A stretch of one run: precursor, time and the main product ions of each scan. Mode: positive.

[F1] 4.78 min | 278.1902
(278.187,1.00), (191.084,0.28), (161.107,0.23), (181.097,0.22), (178.068,0.20), (99.042,0.20), (201.052,0.17), (89.038,0.17), (205.100,0.17), (154.073,0.16), (117.067,0.14), (171.137,0.14), (179.107,0.14), (203.091,0.14).

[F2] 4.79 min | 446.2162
(132.103,1.00), (245.078,0.61), (234.088,0.60), (311.197,0.60), (285.067,0.58), (116.136,0.55), (233.080,0.55), (282.181,0.54), (86.098,0.51), (123.079,0.51), (123.123,0.50), (267.059,0.50), (241.033,0.48), (279.117,0.44).

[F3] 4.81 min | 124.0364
(100.029,1.00), (100.013,0.92), (124.035,0.86), (104.972,0.80), (82.894,0.58), (83.059,0.55), (101.959,0.08).

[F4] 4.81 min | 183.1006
(141.954,1.00), (143.993,0.85), (180.073,0.61), (97.079,0.60), (165.092,0.49), (97.968,0.47), (94.074,0.46), (98.952,0.46), (125.897,0.46), (123.078,0.45), (183.103,0.44), (113.961,0.43), (159.971,0.41), (137.089,0.40).

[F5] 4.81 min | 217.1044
(195.049,1.00), (160.996,0.57), (178.999,0.57), (141.093,0.56), (77.036,0.52), (151.038,0.41), (204.057,0.38), (105.035,0.26), (181.937,0.19), (163.094,0.11), (185.797,0.11), (196.233,0.07).

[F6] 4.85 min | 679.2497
(365.135,1.00), (337.104,0.53), (366.138,0.13), (338.107,0.09), (367.140,0.03), (350.913,0.03), (366.099,0.03), (332.756,0.02), (365.241,0.02), (663.404,0.02).

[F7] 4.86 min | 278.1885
(233.135,1.00), (219.119,0.86), (129.066,0.84), (171.139,0.78), (122.964,0.73), (205.097,0.72), (121.110,0.71), (237.062,0.71), (234.130,0.68), (253.972,0.65), (95.089,0.63), (191.084,0.58), (204.085,0.58), (218.111,0.51).

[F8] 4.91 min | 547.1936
(337.106,1.00), (338.107,0.27), (233.080,0.13), (407.066,0.06), (230.006,0.05), (337.171,0.04), (350.124,0.04), (289.142,0.04), (526.992,0.03), (374.049,0.03), (234.072,0.03), (272.925,0.03), (274.095,0.03), (229.084,0.03).

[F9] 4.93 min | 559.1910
(337.104,1.00), (338.107,0.37), (336.939,0.22), (326.110,0.21), (177.021,0.21), (286.949,0.20), (249.105,0.19), (245.074,0.18), (448.028,0.17), (544.220,0.17), (302.025,0.17), (282.154,0.16), (336.016,0.15), (368.320,0.15).

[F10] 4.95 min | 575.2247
(365.135,1.00), (337.104,0.71), (366.140,0.32), (233.079,0.31), (365.189,0.23), (338.109,0.22), (207.140,0.13), (434.101,0.12), (342.787,0.11), (489.062,0.11), (549.123,0.11), (545.055,0.10), (223.094,0.10), (261.118,0.09).

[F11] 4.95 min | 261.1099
(261.109,1.00), (85.062,0.28), (203.038,0.26), (209.154,0.23), (91.053,0.21), (161.034,0.21), (135.083,0.20), (243.108,0.19), (204.139,0.18), (220.109,0.17), (158.974,0.10), (203.920,0.10), (210.129,0.07), (223.097,0.07).

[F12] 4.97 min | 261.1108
(261.112,1.00), (244.082,0.27), (187.073,0.24), (219.142,0.24), (245.167,0.23), (189.068,0.23), (243.127,0.22), (170.082,0.20), (203.030,0.19), (227.127,0.13), (133.037,0.02).

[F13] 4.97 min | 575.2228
(337.104,1.00), (365.137,0.76), (261.110,0.67), (366.133,0.41), (133.085,0.20), (150.055,0.18), (264.046,0.18), (113.149,0.17), (338.109,0.17), (233.054,0.17), (123.076,0.16), (515.103,0.16), (233.082,0.15), (223.094,0.15).

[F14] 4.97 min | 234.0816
(234.080,1.00), (193.080,0.81), (192.956,0.69), (175.933,0.58), (217.143,0.56), (199.129,0.51), (211.949,0.47), (219.130,0.39), (168.120,0.30), (216.204,0.15).

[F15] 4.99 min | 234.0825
(234.079,1.00), (154.060,0.67), (207.146,0.61), (219.113,0.49), (125.029,0.42), (196.936,0.40), (217.108,0.40), (130.861,0.36), (232.066,0.25), (193.050,0.13), (187.149,0.13), (150.133,0.10).

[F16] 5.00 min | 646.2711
(337.103,1.00), (149.059,0.54), (149.078,0.15), (201.935,0.14), (191.061,0.14), (330.175,0.13), (264.751,0.13), (316.129,0.13), (497.287,0.13), (315.123,0.12), (486.968,0.12), (619.045,0.12), (223.088,0.11), (270.095,0.11).

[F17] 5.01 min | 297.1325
(133.064,1.00), (257.248,0.67), (266.186,0.37), (279.097,0.37), (195.969,0.34), (80.946,0.33), (295.115,0.33), (232.057,0.32), (115.077,0.30), (137.133,0.29), (105.067,0.28), (297.133,0.28), (125.098,0.24), (281.143,0.22).

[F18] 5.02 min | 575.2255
(365.134,1.00), (337.104,0.73), (233.080,0.55), (366.142,0.41), (261.108,0.29), (215.019,0.24), (251.296,0.22), (263.278,0.20), (303.032,0.20), (339.106,0.19), (547.238,0.18), (135.009,0.17), (262.115,0.17), (353.121,0.17).

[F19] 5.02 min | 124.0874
(124.089,1.00), (106.997,0.17).

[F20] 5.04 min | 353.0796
(351.214,1.00), (155.101,0.62), (101.060,0.60), (123.078,0.51), (222.039,0.45), (295.196,0.45), (337.249,0.44), (353.078,0.44), (295.040,0.43), (149.056,0.42), (205.086,0.38), (270.200,0.38), (219.140,0.37), (297.867,0.33).

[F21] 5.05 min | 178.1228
(178.125,1.00), (118.087,0.36), (145.014,0.36), (149.022,0.33), (134.007,0.29), (117.069,0.28), (119.052,0.27), (121.043,0.22), (150.023,0.22), (159.087,0.22), (131.971,0.20), (161.099,0.19), (161.061,0.16).

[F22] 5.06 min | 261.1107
(261.107,1.00), (143.067,0.21), (201.123,0.20), (150.075,0.19), (162.006,0.16), (220.123,0.15), (154.016,0.09), (216.090,0.08), (209.269,0.02).

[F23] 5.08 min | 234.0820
(234.080,1.00), (177.831,0.63), (139.114,0.55), (216.136,0.48), (116.058,0.46), (224.045,0.42), (105.034,0.41), (206.788,0.37), (156.107,0.33), (150.938,0.27), (92.059,0.24), (163.114,0.24), (210.023,0.22), (178.091,0.13).

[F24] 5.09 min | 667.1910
(353.077,1.00), (354.080,0.60), (337.101,0.53), (609.295,0.53), (331.060,0.47), (390.755,0.47), (338.103,0.46), (351.199,0.41), (493.030,0.41), (273.102,0.40), (617.200,0.40), (352.117,0.39), (277.147,0.38), (293.174,0.37).

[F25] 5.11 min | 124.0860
(124.088,1.00), (105.935,0.30), (107.088,0.21).

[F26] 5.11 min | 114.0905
(114.090,1.00), (97.065,0.44), (103.407,0.15).

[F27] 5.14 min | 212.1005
(149.060,1.00), (105.033,0.42), (150.061,0.29), (197.156,0.14), (183.071,0.13), (149.131,0.12), (138.871,0.12), (155.106,0.12), (151.070,0.12), (151.104,0.11), (134.961,0.11), (175.120,0.11), (149.088,0.11), (175.037,0.11).

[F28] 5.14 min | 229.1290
(149.061,1.00), (211.100,0.75), (150.068,0.43), (101.062,0.38), (212.134,0.38), (213.122,0.37), (206.043,0.34), (213.143,0.34), (172.147,0.30), (99.047,0.24).

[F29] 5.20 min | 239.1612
(239.163,1.00), (163.074,0.50), (224.108,0.36), (133.088,0.33), (155.974,0.32), (121.102,0.31), (135.116,0.31), (204.057,0.27), (209.142,0.26), (105.030,0.26), (164.085,0.26), (165.095,0.26), (99.041,0.25), (215.028,0.25).

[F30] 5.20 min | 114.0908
(114.094,1.00), (98.765,0.40).

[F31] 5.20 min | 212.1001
(149.059,1.00), (105.034,0.40), (106.035,0.30), (150.060,0.30), (193.166,0.19), (96.094,0.19), (175.104,0.17), (173.155,0.16), (99.079,0.16), (135.141,0.16), (106.050,0.14), (193.102,0.12), (152.945,0.11), (193.121,0.09).

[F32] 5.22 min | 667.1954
(353.081,1.00), (337.113,0.57), (351.129,0.51), (354.082,0.38), (181.006,0.36), (323.985,0.35), (272.079,0.34), (598.365,0.34), (208.964,0.33), (97.994,0.32), (355.273,0.30), (359.180,0.28), (371.088,0.27), (446.246,0.26).

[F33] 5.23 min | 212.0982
(149.061,1.00), (105.033,0.56), (169.992,0.18), (123.120,0.18), (150.066,0.18), (175.049,0.17), (209.059,0.15), (153.051,0.13), (106.044,0.13), (193.158,0.12), (95.045,0.11), (195.130,0.10), (107.088,0.09), (105.133,0.06).

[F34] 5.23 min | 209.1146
(149.059,1.00), (153.085,0.53), (105.031,0.44), (107.084,0.32), (109.099,0.31), (130.155,0.27), (133.970,0.27), (111.039,0.26), (156.093,0.24), (139.002,0.22), (98.104,0.22), (124.117,0.22), (150.065,0.21), (168.079,0.20).

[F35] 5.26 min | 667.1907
(353.073,1.00), (354.086,0.61), (437.198,0.54), (380.998,0.47), (251.122,0.41), (293.860,0.40), (355.084,0.40), (354.060,0.38), (438.195,0.38), (367.905,0.36), (460.019,0.36), (326.825,0.35), (355.263,0.34), (351.186,0.33).

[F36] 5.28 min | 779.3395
(437.195,1.00), (438.199,0.37), (365.140,0.12), (439.199,0.10), (337.101,0.06), (439.233,0.06), (424.735,0.05), (409.129,0.04), (366.140,0.04), (441.250,0.04), (337.158,0.04), (432.248,0.04), (171.113,0.03), (271.142,0.03).

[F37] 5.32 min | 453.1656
(337.107,1.00), (212.908,0.63), (149.058,0.47), (338.104,0.44), (279.107,0.41), (451.254,0.40), (443.730,0.38), (330.989,0.36), (436.233,0.36), (410.058,0.35), (395.221,0.34), (259.890,0.33), (450.259,0.28), (311.148,0.27).

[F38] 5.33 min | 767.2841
(453.167,1.00), (337.111,0.36), (733.097,0.24), (341.222,0.23), (365.140,0.23), (437.190,0.22), (453.074,0.22), (200.861,0.22), (416.143,0.21), (394.225,0.21), (209.079,0.21), (455.146,0.21), (608.673,0.21), (487.021,0.20).

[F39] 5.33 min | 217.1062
(105.034,1.00), (204.059,0.57), (217.106,0.56), (195.052,0.55), (171.100,0.39), (178.996,0.39), (197.005,0.34), (107.921,0.33), (159.092,0.32), (201.106,0.27), (160.993,0.16), (134.014,0.11), (151.070,0.05), (152.969,0.05).

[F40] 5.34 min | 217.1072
(195.048,1.00), (205.055,0.66), (196.011,0.63), (111.118,0.61), (135.118,0.54), (160.109,0.50), (183.105,0.46), (178.999,0.43), (105.035,0.42), (198.020,0.41), (197.768,0.35), (208.864,0.34), (175.086,0.33), (199.095,0.33).

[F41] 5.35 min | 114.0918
(114.091,1.00), (99.024,0.25).

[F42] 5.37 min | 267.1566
(267.156,1.00), (107.109,0.54), (163.116,0.47), (199.162,0.47), (251.194,0.46), (168.148,0.43), (189.128,0.42), (185.110,0.37), (82.941,0.36), (223.201,0.36), (182.082,0.31), (186.866,0.30), (238.104,0.30), (179.000,0.28).

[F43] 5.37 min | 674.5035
(365.139,1.00), (674.501,0.36), (149.061,0.24), (337.102,0.23), (163.078,0.23), (365.210,0.20), (315.125,0.19), (291.221,0.18), (437.198,0.15), (217.079,0.15), (164.076,0.14), (335.987,0.14), (376.966,0.12), (251.026,0.12).

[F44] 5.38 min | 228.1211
(149.057,1.00), (211.097,0.39), (112.088,0.29), (110.104,0.29), (150.066,0.27), (109.099,0.24), (123.120,0.23), (111.137,0.22), (193.127,0.20), (105.030,0.20), (153.124,0.18), (211.136,0.18), (209.157,0.17), (213.114,0.16).

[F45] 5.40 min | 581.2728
(267.155,1.00), (162.962,0.76), (268.135,0.58), (338.106,0.58), (504.865,0.54), (265.133,0.53), (210.882,0.50), (337.102,0.50), (337.133,0.50), (337.761,0.50), (344.881,0.49), (418.128,0.49), (353.081,0.48), (407.077,0.48).

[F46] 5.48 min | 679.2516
(365.137,1.00), (337.103,0.51), (366.141,0.21), (338.112,0.09), (367.137,0.04), (337.155,0.03), (338.020,0.03), (527.106,0.02), (552.982,0.02), (365.043,0.02), (117.093,0.02), (189.818,0.02), (243.105,0.02), (442.989,0.02).

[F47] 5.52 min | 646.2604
(337.104,1.00), (149.060,0.56), (320.908,0.16), (355.921,0.15), (526.955,0.15), (176.063,0.15), (267.043,0.15), (300.280,0.15), (446.053,0.14), (437.196,0.14), (239.083,0.14), (311.186,0.14), (333.166,0.14), (151.931,0.13).

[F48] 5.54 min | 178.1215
(178.122,1.00), (143.103,0.14), (102.061,0.13), (155.981,0.13), (119.046,0.12), (161.061,0.11), (135.092,0.11).

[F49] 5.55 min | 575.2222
(337.107,1.00), (365.133,0.75), (338.107,0.31), (233.085,0.21), (261.108,0.21), (366.142,0.18), (367.138,0.16), (227.855,0.15), (174.168,0.15), (325.270,0.13), (178.994,0.13), (380.140,0.13), (97.994,0.12), (227.051,0.12).

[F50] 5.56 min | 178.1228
(178.121,1.00), (81.067,0.26), (161.076,0.26), (114.094,0.25), (138.094,0.22), (119.049,0.21), (146.962,0.20), (103.037,0.19), (119.949,0.19), (131.973,0.12).

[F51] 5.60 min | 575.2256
(365.132,1.00), (337.106,0.89), (261.108,0.57), (366.140,0.31), (338.107,0.29), (367.135,0.24), (231.059,0.23), (338.159,0.20), (539.172,0.20), (263.133,0.18), (311.130,0.17), (80.946,0.17), (405.182,0.17), (555.088,0.17).

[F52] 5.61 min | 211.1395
(149.059,1.00), (105.032,0.41), (193.127,0.36), (195.121,0.22), (150.064,0.19), (196.128,0.19), (99.045,0.18), (91.055,0.18), (105.053,0.17), (138.953,0.17), (152.005,0.17), (106.036,0.16), (151.978,0.15), (185.096,0.14).

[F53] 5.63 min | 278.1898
(278.193,1.00), (218.098,0.52), (191.082,0.51), (166.087,0.50), (109.099,0.49), (164.064,0.42), (193.107,0.38), (201.083,0.38), (233.127,0.38), (149.087,0.37), (261.044,0.37), (261.115,0.37), (234.133,0.36), (129.068,0.36).

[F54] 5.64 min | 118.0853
(118.086,1.00), (108.015,0.17), (102.057,0.13), (115.052,0.09), (112.980,0.07).

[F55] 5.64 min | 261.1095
(261.112,1.00), (162.011,0.41), (225.112,0.30), (225.174,0.28), (133.104,0.24), (80.948,0.24), (221.044,0.22), (149.090,0.21), (143.993,0.17), (202.085,0.08), (203.234,0.07), (117.045,0.03).

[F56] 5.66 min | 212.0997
(149.059,1.00), (105.032,0.29), (150.063,0.26), (156.100,0.21), (155.106,0.19), (166.121,0.17), (167.070,0.15), (107.084,0.15), (193.113,0.14), (178.094,0.12), (212.098,0.09), (195.120,0.06), (189.032,0.06), (151.006,0.04).

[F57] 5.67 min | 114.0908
(114.091,1.00), (113.961,0.24), (114.054,0.22), (113.071,0.20), (113.025,0.17).

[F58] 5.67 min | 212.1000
(105.034,1.00), (149.061,0.65), (150.061,0.34), (165.092,0.22), (86.061,0.21), (208.117,0.20), (83.023,0.19), (122.064,0.17), (183.146,0.15), (206.986,0.15), (155.973,0.15), (175.049,0.12), (106.035,0.12), (152.005,0.12).

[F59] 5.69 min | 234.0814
(234.084,1.00), (219.204,0.39), (213.003,0.29), (182.807,0.28), (218.152,0.26), (87.901,0.25), (97.990,0.25), (121.010,0.25), (207.123,0.24), (133.965,0.20), (175.090,0.16), (192.087,0.09), (157.087,0.07), (203.086,0.05).

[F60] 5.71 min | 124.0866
(124.087,1.00), (95.053,0.18), (79.883,0.18), (84.960,0.15), (105.071,0.13), (107.084,0.07).

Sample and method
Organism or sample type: Homo sapiens
Acquired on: maXis
Preparation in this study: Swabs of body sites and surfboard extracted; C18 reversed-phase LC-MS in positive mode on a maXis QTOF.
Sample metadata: method: C18 reversed phase, positive mode, maXis; material: surfboard surface swab
Dataset: Surferbiome Ireland
Keywords: surfer, american gut
